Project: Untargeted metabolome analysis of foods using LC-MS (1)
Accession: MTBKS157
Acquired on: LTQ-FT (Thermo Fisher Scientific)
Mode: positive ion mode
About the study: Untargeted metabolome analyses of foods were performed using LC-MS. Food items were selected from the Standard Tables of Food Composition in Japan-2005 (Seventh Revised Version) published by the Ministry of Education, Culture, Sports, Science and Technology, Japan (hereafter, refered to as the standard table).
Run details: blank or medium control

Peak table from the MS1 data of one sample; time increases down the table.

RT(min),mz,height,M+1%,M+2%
101.46,502.239,3.5e3,-,-
101.46,424.979,3.3e3,-,-
101.49,283.263,5.7e3,-,-
101.49,249.206,5.6e3,-,-
101.49,417.296,4.2e3,-,-
101.49,343.266,3.5e3,-,-
101.49,678.479,2.3e3,-,-
101.52,424.967,5.9e3,-,-
101.52,267.268,5.0e3,-,-
101.52,460.378,3.7e3,-,-
101.52,733.451,3.1e3,-,-
101.52,399.286,2.9e3,-,-
101.52,774.596,2.9e3,-,-
101.55,431.275,4.0e3,-,-
101.55,802.554,2.3e3,-,-
101.58,394.607,5.3e3,-,-
101.58,1146.330,4.8e3,-,-
101.58,687.543,2.8e3,-,-
101.58,655.551,2.7e3,-,-
101.61,463.265,3.2e3,-,-
101.64,1380.981,6.0e3,-,-
101.64,438.379,5.2e3,-,-
101.64,920.677,4.4e3,-,-
101.64,502.203,4.3e3,-,-
101.64,341.251,3.9e3,-,-
101.64,368.281,2.7e3,-,-
101.64,643.518,2.4e3,-,-
101.67,249.206,5.6e3,-,-
101.67,460.349,5.0e3,-,-
101.67,452.395,4.2e3,-,-
101.67,717.441,4.0e3,-,-
101.67,1104.803,4.0e3,-,-
101.70,422.257,3.6e3,-,-
101.70,614.339,2.6e3,-,-
101.73,424.944,5.4e3,-,-
101.73,394.591,5.4e3,-,-
101.73,460.354,4.6e3,-,-
101.73,490.269,2.8e3,-,-
101.77,481.132,5.2e3,-,-
101.77,280.263,5.2e3,-,-
101.77,954.861,3.4e3,46,-
101.77,552.400,2.3e3,-,-
101.80,502.197,4.6e3,-,-
101.80,717.534,4.1e3,-,-
101.80,613.780,3.5e3,-,-
101.80,628.500,3.1e3,-,-
101.80,448.258,2.5e3,-,-
101.83,1147.331,4.8e3,-,-
101.83,479.315,4.5e3,-,-
101.86,564.718,3.1e3,-,-
101.86,253.086,3.0e3,-,-
101.86,368.291,2.6e3,-,-
101.90,493.294,5.0e3,-,-
101.90,892.544,3.0e3,50,-
101.90,266.233,3.0e3,-,-
101.90,373.241,2.5e3,-,-
101.93,283.263,6.0e3,-,-
101.93,267.268,5.6e3,-,-
101.93,613.825,5.2e3,-,-
101.93,460.368,2.4e3,-,-
101.96,297.242,5.8e3,-,-
101.96,461.304,5.6e3,-,-
101.96,706.583,3.9e3,-,-
101.96,364.269,3.5e3,-,-
101.96,328.275,3.3e3,-,-
101.96,1149.329,3.1e3,-,-
101.96,699.505,2.8e3,-,-
101.96,641.561,2.8e3,-,-
101.96,520.086,2.3e3,-,-
101.96,625.489,2.3e3,-,-
101.96,979.802,2.3e3,-,-
101.99,654.540,4.2e3,-,-
101.99,311.222,2.3e3,-,-
102.03,966.827,5.9e3,-,-
102.03,1381.005,5.5e3,-,-
102.03,749.420,2.9e3,-,-
102.06,788.608,3.6e3,-,-
102.06,410.239,2.5e3,-,-
102.06,832.637,2.5e3,-,-
102.06,459.281,2.3e3,-,-
102.10,952.581,5.8e3,-,-
102.10,654.576,5.1e3,-,-
102.10,744.584,4.1e3,-,-
102.10,752.554,4.0e3,-,-
102.10,1264.131,3.0e3,-,-
102.10,612.505,2.6e3,-,-
102.10,401.290,2.6e3,-,-
102.10,1110.414,2.4e3,-,-
102.13,672.411,5.9e3,45,-
102.13,740.287,5.0e3,-,-
102.13,281.247,3.4e3,-,-
102.16,417.296,4.2e3,-,-
102.20,654.540,4.3e3,-,-
102.20,874.359,4.0e3,-,-
102.23,770.564,3.2e3,-,-
102.23,730.568,3.0e3,-,-
102.26,738.574,4.3e3,-,-
102.26,784.543,3.4e3,-,-
102.26,593.158,2.9e3,-,-
102.26,396.259,2.7e3,-,-
102.26,643.568,2.6e3,-,-
102.26,581.464,2.4e3,-,-
102.26,268.272,2.4e3,-,-
102.29,690.504,5.9e3,-,-
102.29,613.785,5.8e3,-,-
102.29,552.405,4.4e3,-,-
102.29,283.263,4.1e3,-,-
102.29,688.572,2.7e3,48,-
102.29,599.494,2.7e3,-,-
102.29,475.284,2.6e3,-,-
102.29,604.406,2.3e3,-,-
102.29,656.531,2.3e3,-,-
102.32,198.185,5.3e3,-,-
102.32,1013.863,4.9e3,-,-
102.32,1251.155,3.7e3,-,-
102.32,609.528,3.7e3,-,-
102.32,341.251,3.5e3,-,-
102.32,394.579,3.3e3,-,-
102.32,616.355,2.3e3,-,-
102.35,667.516,3.5e3,-,-
102.35,645.584,2.9e3,-,-
102.35,1036.881,2.5e3,-,-
102.38,249.206,4.7e3,-,-
102.38,472.258,4.3e3,-,-
102.38,1104.815,3.9e3,-,-
102.38,441.271,2.8e3,-,-
102.38,750.984,2.3e3,-,-
102.42,700.557,4.9e3,-,-
102.42,741.599,2.3e3,-,-
102.45,739.578,3.0e3,-,-
102.45,655.552,2.7e3,-,-
102.48,720.563,4.1e3,-,-
102.48,253.086,2.8e3,-,-
102.48,773.589,2.7e3,-,-
102.48,392.264,2.5e3,-,-
102.51,554.463,5.6e3,-,-
102.51,788.611,3.6e3,59,-
102.51,341.251,3.1e3,-,-
102.51,1014.866,2.9e3,-,-
102.51,343.266,2.9e3,-,-
102.51,666.583,2.5e3,-,-
102.54,738.574,5.7e3,-,-
102.54,641.573,5.5e3,43,-
102.54,1250.152,5.0e3,-,-
102.54,595.549,3.3e3,47,-
102.54,449.286,2.8e3,-,-
102.54,745.589,2.6e3,-,-
102.54,611.602,2.5e3,-,-
102.57,1381.002,5.4e3,-,-
102.57,954.864,5.4e3,-,-
102.57,706.584,5.0e3,51,-
102.57,266.233,2.7e3,-,-
102.60,642.516,6.0e3,-,-
102.60,461.305,4.4e3,-,-
102.60,661.228,4.0e3,-,-
102.60,1266.134,2.6e3,-,-
102.63,720.565,3.1e3,-,-
102.63,424.935,2.8e3,-,-
102.68,394.606,4.8e3,-,-
102.68,738.575,3.7e3,-,-
102.68,645.594,3.6e3,-,-
102.68,392.265,3.6e3,-,-
102.68,1286.173,3.5e3,100,69
102.68,668.598,2.3e3,-,-
102.71,424.953,4.1e3,-,-
102.71,383.363,3.8e3,-,-
102.71,502.217,3.5e3,-,-
102.71,1264.132,2.4e3,123,-
102.71,281.248,2.3e3,-,-
102.74,440.268,5.9e3,-,-
102.74,424.960,4.6e3,-,-
102.74,408.278,3.8e3,-,-
102.74,417.296,3.2e3,-,-
102.74,368.290,2.5e3,-,-
102.74,922.570,2.4e3,-,-
102.77,664.607,4.4e3,-,-
102.77,706.585,3.3e3,-,-
102.77,733.452,3.0e3,-,-
102.77,424.254,2.8e3,-,-
102.79,394.600,5.1e3,-,-
102.79,628.385,4.0e3,-,-
102.79,673.415,2.8e3,-,-
102.82,424.938,5.6e3,-,-
102.82,394.586,4.8e3,-,-
102.82,752.555,2.4e3,-,-
102.85,938.867,4.6e3,-,-
102.85,408.271,4.4e3,-,-
102.85,1104.829,4.0e3,-,-
102.85,283.263,3.5e3,-,-
102.85,790.490,3.0e3,-,-
102.85,479.315,2.9e3,-,-
102.85,1252.154,2.9e3,-,-
102.88,478.314,2.9e3,-,-
102.91,460.359,4.9e3,-,-
102.91,280.248,3.7e3,-,-
102.94,920.722,3.3e3,-,-
102.94,628.194,2.9e3,-,-
102.94,716.553,2.4e3,-,-
102.97,271.188,2.3e3,-,-
102.99,424.947,5.8e3,-,-
